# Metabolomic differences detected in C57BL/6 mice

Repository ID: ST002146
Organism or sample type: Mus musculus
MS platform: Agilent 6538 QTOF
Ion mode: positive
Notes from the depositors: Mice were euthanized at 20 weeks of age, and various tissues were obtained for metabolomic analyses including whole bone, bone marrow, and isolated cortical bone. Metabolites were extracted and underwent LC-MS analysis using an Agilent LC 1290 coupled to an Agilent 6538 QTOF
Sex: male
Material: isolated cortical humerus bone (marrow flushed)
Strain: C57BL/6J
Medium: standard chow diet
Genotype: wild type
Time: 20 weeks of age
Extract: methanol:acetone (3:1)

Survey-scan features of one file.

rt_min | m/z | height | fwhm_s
4.57 | 107.070 | 5.8e3 | 41
4.57 | 394.869 | 5.5e3 | 15
4.57 | 478.830 | 5.3e3 | 14
4.57 | 208.147 | 5.3e3 | 29
4.57 | 264.839 | 4.7e3 | 16
4.57 | 494.806 | 3.7e3 | 12
4.57 | 114.088 | 3.6e3 | 20
4.57 | 614.802 | 3.5e3 | 11
4.57 | 676.393 | 3.3e3 | 8
4.57 | 740.744 | 3.0e3 | 10
4.57 | 530.839 | 2.9e3 | 14
4.57 | 630.780 | 2.8e3 | 12
4.57 | 750.773 | 2.8e3 | 7
4.57 | 465.215 | 2.8e3 | 15
4.57 | 276.863 | 2.8e3 | 11
4.57 | 266.835 | 2.7e3 | 8
4.57 | 698.762 | 2.7e3 | 11
4.57 | 834.737 | 2.5e3 | 11
4.57 | 850.715 | 2.4e3 | 12
4.57 | 845.760 | 2.3e3 | 16
4.57 | 598.825 | 2.3e3 | 12
4.57 | 766.752 | 2.2e3 | 7
4.57 | 536.785 | 2.0e3 | 8
4.57 | 986.685 | 2.0e3 | 8
4.57 | 818.760 | 2.0e3 | 11
4.57 | 656.792 | 2.0e3 | 15
4.57 | 421.860 | 1.9e3 | 11
4.57 | 756.722 | 1.9e3 | 15
4.57 | 726.361 | 1.8e3 | 7
4.57 | 878.718 | 1.8e3 | 7
4.57 | 970.717 | 1.7e3 | 12
4.57 | 384.844 | 1.6e3 | 7
4.57 | 326.883 | 1.6e3 | 12
4.57 | 620.749 | 1.5e3 | 7
4.57 | 1012.693 | 1.5e3 | 5
4.57 | 840.689 | 1.4e3 | 5
4.57 | 936.676 | 1.2e3 | 10
4.59 | 410.840 | 5.2e3 | 12
4.59 | 168.151 | 4.2e3 | 34
4.59 | 788.514 | 3.4e3 | 10
4.59 | 546.815 | 3.2e3 | 12
4.59 | 473.200 | 3.0e3 | 8
4.59 | 688.732 | 2.6e3 | 11
4.59 | 672.762 | 2.6e3 | 14
4.59 | 907.439 | 2.5e3 | 11
4.59 | 139.910 | 2.4e3 | 15
4.59 | 250.862 | 2.3e3 | 29
4.59 | 886.752 | 2.3e3 | 11
4.59 | 314.187 | 2.2e3 | 15
4.59 | 646.750 | 1.9e3 | 10
4.59 | 696.420 | 1.8e3 | 5
4.59 | 866.688 | 1.7e3 | 10
4.61 | 316.200 | 7.1e3 | 16
4.61 | 124.920 | 5.2e3 | 15
4.61 | 265.031 | 3.4e3 | 15
4.61 | 281.005 | 3.3e3 | 10
4.61 | 342.856 | 2.5e3 | 12
4.61 | 312.033 | 2.4e3 | 15
4.61 | 249.058 | 2.3e3 | 16
4.61 | 715.873 | 1.8e3 | 5
4.61 | 1003.777 | 1.3e3 | 5
4.63 | 160.127 | 7.2e3 | 26
4.63 | 690.376 | 4.2e3 | 5
4.63 | 206.880 | 3.9e3 | 12
4.63 | 525.229 | 2.7e3 | 5
4.63 | 259.993 | 1.9e3 | 12
4.63 | 261.122 | 1.6e3 | 5
4.63 | 510.776 | 1.2e3 | 8
4.66 | 328.009 | 5.5e3 | 14
4.66 | 682.394 | 3.0e3 | 11
4.66 | 178.020 | 2.9e3 | 12
4.66 | 762.492 | 2.7e3 | 8
4.66 | 546.246 | 2.5e3 | 7
4.66 | 218.170 | 2.3e3 | 5
4.66 | 290.843 | 2.2e3 | 10
4.66 | 317.959 | 1.8e3 | 10
4.66 | 713.326 | 1.6e3 | 5
4.68 | 327.984 | 6.7e3 | 11
4.68 | 272.178 | 3.5e3 | 12
4.68 | 359.955 | 3.5e3 | 8
4.68 | 292.208 | 3.1e3 | 20
4.68 | 178.140 | 1.8e3 | 16
4.68 | 615.923 | 1.5e3 | 7
4.68 | 202.175 | 1.3e3 | 10
4.70 | 343.958 | 9.0e3 | 8
4.70 | 316.206 | 8.9e3 | 11
4.70 | 394.199 | 3.7e3 | 7
4.70 | 185.162 | 3.5e3 | 15
4.70 | 275.973 | 3.4e3 | 11
4.70 | 768.959 | 3.4e3 | 8
4.70 | 412.180 | 2.6e3 | 7
4.70 | 232.149 | 2.2e3 | 11
4.70 | 144.977 | 1.6e3 | 10
4.70 | 809.472 | 1.4e3 | 8
4.70 | 721.383 | 1.2e3 | 12
4.72 | 338.247 | 7.9e3 | 18
4.72 | 429.041 | 4.8e3 | 10
4.72 | 354.977 | 3.2e3 | 15
4.72 | 168.156 | 3.0e3 | 23
4.72 | 754.437 | 2.5e3 | 7
4.72 | 785.402 | 2.0e3 | 7
4.72 | 320.139 | 1.7e3 | 10
4.72 | 299.037 | 1.7e3 | 10
4.72 | 633.000 | 1.5e3 | 8
4.75 | 413.070 | 5.5e3 | 7
4.75 | 774.534 | 4.2e3 | 8
4.75 | 397.098 | 3.2e3 | 10
4.75 | 772.512 | 2.9e3 | 23
4.75 | 838.522 | 2.9e3 | 8
4.75 | 360.232 | 2.4e3 | 12
4.75 | 364.170 | 2.4e3 | 12
4.75 | 415.052 | 1.8e3 | 10
4.75 | 698.909 | 1.7e3 | 8
4.75 | 796.513 | 1.4e3 | 5
4.75 | 746.947 | 1.4e3 | 8
4.75 | 370.951 | 1.2e3 | 11
4.77 | 706.395 | 9.0e3 | 10
4.77 | 242.012 | 6.8e3 | 7
4.77 | 749.516 | 4.9e3 | 12
4.77 | 482.139 | 4.7e3 | 8
4.77 | 126.124 | 4.5e3 | 45
4.77 | 776.548 | 3.5e3 | 18
4.77 | 836.509 | 3.4e3 | 19
4.77 | 408.193 | 3.1e3 | 12
4.77 | 703.911 | 3.0e3 | 11
4.77 | 492.056 | 2.8e3 | 10
4.77 | 158.026 | 2.3e3 | 12
4.77 | 855.587 | 2.3e3 | 7
4.77 | 452.217 | 1.7e3 | 12
4.77 | 374.133 | 1.7e3 | 10
4.77 | 283.066 | 1.4e3 | 7
4.79 | 113.105 | 9.1e3 | 15
4.79 | 226.037 | 8.5e3 | 16
4.79 | 724.516 | 8.5e3 | 10
4.79 | 812.513 | 6.2e3 | 19
4.79 | 339.003 | 4.4e3 | 15
4.79 | 810.492 | 4.2e3 | 11
4.79 | 480.247 | 3.8e3 | 18
4.79 | 828.482 | 3.7e3 | 8
4.79 | 532.138 | 3.5e3 | 7
4.79 | 495.216 | 3.5e3 | 8
4.79 | 379.087 | 3.0e3 | 5
4.79 | 548.109 | 2.8e3 | 7
4.79 | 852.480 | 2.8e3 | 11
4.79 | 395.063 | 2.8e3 | 8
4.79 | 826.471 | 2.7e3 | 22
4.79 | 210.189 | 2.4e3 | 16
4.79 | 945.593 | 2.1e3 | 10
4.79 | 824.452 | 2.0e3 | 12
4.79 | 919.578 | 2.0e3 | 11
4.79 | 967.577 | 1.7e3 | 7
4.79 | 868.454 | 1.6e3 | 8
4.79 | 215.134 | 1.2e3 | 11
4.79 | 943.575 | 1.2e3 | 7
4.81 | 750.535 | 6.1e3 | 10
4.81 | 923.611 | 6.0e3 | 8
4.81 | 240.241 | 5.9e3 | 19
4.81 | 802.472 | 5.7e3 | 7
4.81 | 487.223 | 4.0e3 | 7
4.81 | 189.072 | 3.5e3 | 18
4.81 | 159.086 | 3.1e3 | 10
4.81 | 305.148 | 2.9e3 | 41
4.81 | 471.122 | 2.8e3 | 18
4.81 | 921.595 | 2.7e3 | 8
4.81 | 826.461 | 2.6e3 | 19
4.81 | 238.223 | 2.5e3 | 22
4.81 | 537.293 | 2.1e3 | 8
4.81 | 418.993 | 2.1e3 | 10
4.81 | 917.568 | 1.8e3 | 7
4.81 | 773.518 | 1.5e3 | 10
4.81 | 493.105 | 1.4e3 | 14
4.81 | 939.537 | 1.2e3 | 7
4.84 | 146.056 | 8.5e3 | 11
4.84 | 193.120 | 6.2e3 | 10
4.84 | 423.183 | 5.0e3 | 7
4.84 | 895.584 | 4.9e3 | 7
4.84 | 244.148 | 4.8e3 | 10
4.84 | 752.547 | 4.8e3 | 19
4.84 | 762.492 | 4.7e3 | 11
4.84 | 144.079 | 4.6e3 | 7
4.84 | 403.017 | 4.5e3 | 10
4.84 | 767.532 | 4.4e3 | 10
4.84 | 726.530 | 4.2e3 | 12
4.84 | 704.409 | 3.1e3 | 12
4.84 | 899.608 | 2.9e3 | 8
4.84 | 387.044 | 2.7e3 | 10
4.84 | 951.466 | 2.3e3 | 7
4.84 | 239.099 | 2.3e3 | 19
4.84 | 754.561 | 2.2e3 | 14
4.84 | 804.483 | 2.0e3 | 15
4.84 | 604.335 | 1.8e3 | 7
4.84 | 909.535 | 1.8e3 | 29
4.86 | 263.138 | 8.7e3 | 7
4.86 | 115.048 | 7.7e3 | 12
4.86 | 422.689 | 6.5e3 | 7
4.86 | 134.093 | 6.5e3 | 45
4.86 | 438.173 | 6.1e3 | 7
4.86 | 251.132 | 5.7e3 | 8
4.86 | 301.049 | 5.3e3 | 8
4.86 | 231.164 | 3.7e3 | 15
